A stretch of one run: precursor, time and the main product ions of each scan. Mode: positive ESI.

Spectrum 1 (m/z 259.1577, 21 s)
strong (>30%): 130.050 132.103
medium (5-30%): 129.039 140.949 150.051 171.160 173.149 180.042 183.098 203.126 205.975 225.038 255.039 257.255

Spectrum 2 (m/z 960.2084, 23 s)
strong (>30%): 237.065 327.131 365.826 393.324 420.799 420.991 549.868 677.477 693.800 747.802 779.032 791.482 793.829 796.427

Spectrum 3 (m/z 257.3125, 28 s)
strong (>30%): 95.059 97.065 128.879 141.074 154.134 159.142 193.926 204.032 233.981 235.957 239.144 242.103
medium (5-30%): 159.159 201.864

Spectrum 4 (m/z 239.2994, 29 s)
strong (>30%): 80.946 108.082 132.102 137.083 141.957 166.915 173.008 176.937 221.091

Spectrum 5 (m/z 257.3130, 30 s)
strong (>30%): 81.934 107.042 124.985 143.996 158.991 186.023 186.928 213.080 228.965 236.949 239.157
medium (5-30%): 195.103

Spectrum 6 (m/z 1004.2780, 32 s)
strong (>30%): 143.057 228.120 272.115 445.998 652.924 747.042 788.452 795.474 844.386 864.889 906.652 922.018 943.990 976.007

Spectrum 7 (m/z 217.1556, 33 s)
strong (>30%): 112.968 135.004 157.085 173.152 174.929 183.018 185.083 195.014 209.076 215.095
medium (5-30%): 155.102

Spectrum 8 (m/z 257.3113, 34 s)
strong (>30%): 125.025 154.908 160.914 163.071 205.091 214.989 217.946 226.961 239.168 240.123
medium (5-30%): 121.095 162.916 239.236 240.234

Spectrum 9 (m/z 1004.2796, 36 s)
strong (>30%): 247.035 666.785 863.438 872.783 943.987 945.016
medium (5-30%): 546.044 618.690 789.994 802.875 895.459 902.767 918.287 949.650

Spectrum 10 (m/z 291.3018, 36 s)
strong (>30%): 160.134 273.215
medium (5-30%): 142.121 151.037 175.079 224.006 243.874 252.978 274.223 283.121 289.132

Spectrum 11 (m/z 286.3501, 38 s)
strong (>30%): 128.988 154.134 154.983 165.996 180.932 182.942 196.969 214.016 241.129 242.051 253.190 253.212 266.243 284.304

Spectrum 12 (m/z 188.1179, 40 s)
strong (>30%): 113.971 121.963 130.963 142.071 144.080 144.943 146.063 147.092 149.963 157.040 163.940 169.081 171.843 184.028

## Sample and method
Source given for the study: Homo sapiens
MS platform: maXis
Project: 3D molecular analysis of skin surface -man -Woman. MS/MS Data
